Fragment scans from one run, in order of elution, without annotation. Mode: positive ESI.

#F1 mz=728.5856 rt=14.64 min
[184.071;19,207.215;7,247.240;11,262.253;10,264.264;8,272.255;19,276.268;100,277.270;20,294.283;19,368.316;25,530.488;15,532.506;8,548.497;14,622.029;24]

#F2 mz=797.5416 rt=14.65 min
[127.036;2,185.040;2,243.085;3,261.221;3,335.258;11,336.261;2,497.310;4,519.293;100,520.296;32,521.299;5,635.464;2]

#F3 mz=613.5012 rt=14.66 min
[95.085;28,121.101;33,133.101;38,135.116;33,147.116;34,159.115;33,161.132;31,173.132;34,175.148;34,259.204;47,261.220;73,335.258;100,337.274;42,595.474;53]

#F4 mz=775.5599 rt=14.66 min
[135.116;10,147.117;9,149.131;11,173.132;8,243.210;10,259.206;8,261.223;28,333.241;8,335.258;100,336.263;22,337.273;12,369.243;10,613.481;21,614.485;12]

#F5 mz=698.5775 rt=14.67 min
[184.073;3,245.222;3,250.254;5,256.264;3,262.252;100,263.256;14,280.263;15,281.265;4,401.270;12,402.276;3,500.486;3,518.498;6,519.507;3,680.535;3]

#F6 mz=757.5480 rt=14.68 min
[109.100;23,119.086;12,121.100;17,135.114;16,175.147;12,184.074;100,185.129;13,259.209;17,261.223;29,335.258;33,345.243;17,369.240;13,387.255;15,461.289;16]

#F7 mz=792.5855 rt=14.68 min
[109.099;5,121.102;5,133.099;5,149.133;9,243.212;7,259.205;5,261.222;16,317.247;5,335.258;100,336.260;17,337.270;11,519.296;15,595.473;12,613.489;7]

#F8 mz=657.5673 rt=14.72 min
[135.115;7,147.114;6,161.130;7,215.180;12,229.197;5,243.212;8,247.164;5,247.244;10,261.188;9,262.184;6,265.253;11,357.277;100,358.282;19,401.262;13]

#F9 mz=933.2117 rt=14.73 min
[277.132;46,358.053;60,417.041;45,527.305;80,528.302;43,693.555;44,797.512;100]

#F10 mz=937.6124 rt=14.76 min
[355.255;34,497.316;33,519.303;36,659.361;36,660.362;56,682.340;45,797.521;76,798.522;52,934.171;51,935.171;100]

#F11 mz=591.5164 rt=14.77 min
[109.092;10,123.114;10,137.132;12,147.118;10,149.134;14,173.131;13,239.237;18,243.210;9,261.222;45,262.223;15,313.275;100,314.278;17,335.256;55,336.259;15]

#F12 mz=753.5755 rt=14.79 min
[149.132;8,184.073;11,243.211;8,261.220;37,313.273;100,314.276;19,335.256;43,336.263;11,369.245;8,573.488;8,709.384;24,710.377;21,711.379;26,712.388;17]

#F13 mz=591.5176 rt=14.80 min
[95.086;10,109.101;13,121.099;8,135.116;9,149.132;8,239.235;7,243.211;14,261.221;64,262.226;9,313.273;100,314.275;20,335.258;64,336.258;13,573.487;10]

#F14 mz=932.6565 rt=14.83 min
[163.058;8,163.148;11,239.231;12,261.223;41,313.274;94,314.277;22,335.259;100,336.259;20,573.487;30,574.496;10,591.498;15,592.498;6,659.353;15,681.338;14]

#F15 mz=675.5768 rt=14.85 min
[147.118;6,149.130;12,167.106;9,184.071;9,195.139;8,215.184;8,223.169;5,225.165;5,235.166;6,247.167;8,249.184;6,275.209;7,357.279;100,358.285;19]

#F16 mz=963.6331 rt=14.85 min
[235.242;20,313.269;20,683.361;100,684.360;24]

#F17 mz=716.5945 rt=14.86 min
[184.067;4,252.268;28,253.274;6,264.268;100,265.270;24,282.275;15,283.287;4,291.199;4,433.253;4,506.496;4,518.492;19,520.504;6,536.503;7,603.462;4]

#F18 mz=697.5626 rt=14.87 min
[125.004;17,145.106;24,161.136;25,185.133;17,264.270;59,321.243;34,322.236;39,323.253;100,324.258;32,363.214;54,369.245;17,397.269;72,398.286;17,695.537;44]

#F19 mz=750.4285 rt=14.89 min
[184.075;3,239.240;3,243.206;3,313.275;6,335.261;5,342.281;4,693.342;4,694.357;3,709.379;100,710.274;3,710.381;55,711.250;3,711.378;51,712.378;15]

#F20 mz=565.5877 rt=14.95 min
[116.075;2,281.297;9,282.277;100,283.285;14,284.278;4,299.303;24,300.310;8,309.327;14,310.309;79,311.314;20,312.266;3,327.336;16,328.337;6,563.372;2]

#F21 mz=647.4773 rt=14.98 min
[95.088;19,147.118;53,189.111;25,277.216;18,291.111;55,330.981;18,347.150;24,347.176;81,348.183;33,403.240;32,441.290;100,442.298;37]

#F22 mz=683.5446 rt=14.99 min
[97.104;2,123.116;3,125.021;4,135.122;2,217.198;2,299.234;3,401.267;100,402.267;24,403.277;4,510.486;2,571.467;2,575.507;2,581.502;2,623.503;2]

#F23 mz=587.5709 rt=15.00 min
[288.162;12,398.959;12,413.960;11,475.996;20,558.017;100,559.014;15,586.051;19]

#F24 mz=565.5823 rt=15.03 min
[137.062;2,177.160;1,281.293;21,282.279;100,283.283;18,284.285;2,299.308;17,300.312;3,309.329;13,310.311;100,311.315;23,327.340;15,328.337;2,335.239;2]

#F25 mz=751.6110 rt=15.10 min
[195.141;3,201.164;3,261.184;4,339.269;4,340.272;3,357.280;52,358.280;11,359.293;6,693.350;5,709.381;100,710.383;53,711.378;61,712.385;23,713.372;4]

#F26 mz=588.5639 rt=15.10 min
[125.997;43,161.033;35,558.024;100,559.008;41,571.474;41,586.050;37]

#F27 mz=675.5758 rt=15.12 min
[147.117;7,163.147;7,195.137;9,215.179;7,221.154;8,247.169;9,261.184;7,265.253;8,275.202;9,283.264;7,311.275;7,339.268;15,357.279;100,358.283;27]

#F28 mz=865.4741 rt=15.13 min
[117.093;2,323.255;6,697.538;100,698.418;3,698.537;47,699.542;11,801.427;2,809.344;3]

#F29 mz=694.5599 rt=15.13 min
[147.119;34,149.134;27,193.125;25,215.184;34,229.159;28,229.194;26,243.213;35,311.270;32,323.254;89,339.266;62,357.279;100,358.282;54,414.304;77,415.299;32]

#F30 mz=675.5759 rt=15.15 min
[135.116;7,161.133;6,201.164;8,215.179;9,221.154;7,247.169;10,261.184;8,265.253;8,275.200;7,283.265;6,321.257;8,339.269;14,357.279;100,358.282;25]

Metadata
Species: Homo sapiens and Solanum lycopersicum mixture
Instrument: maXis
Study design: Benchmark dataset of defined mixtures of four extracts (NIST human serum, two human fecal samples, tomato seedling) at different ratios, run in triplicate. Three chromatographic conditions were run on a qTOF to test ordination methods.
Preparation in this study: Extraction in 70/30 MeOH/water, Oasis HLB SPE, resuspension with amitriptyline internal standard. UHPLC on Kinetex C18 or C18 polar columns, Maxis II qTOF, positive mode, triplicate injections.
Material: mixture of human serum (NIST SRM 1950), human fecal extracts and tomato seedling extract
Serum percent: 25
Extract: 70/30 methanol/water, SPE Oasis HLB
Title: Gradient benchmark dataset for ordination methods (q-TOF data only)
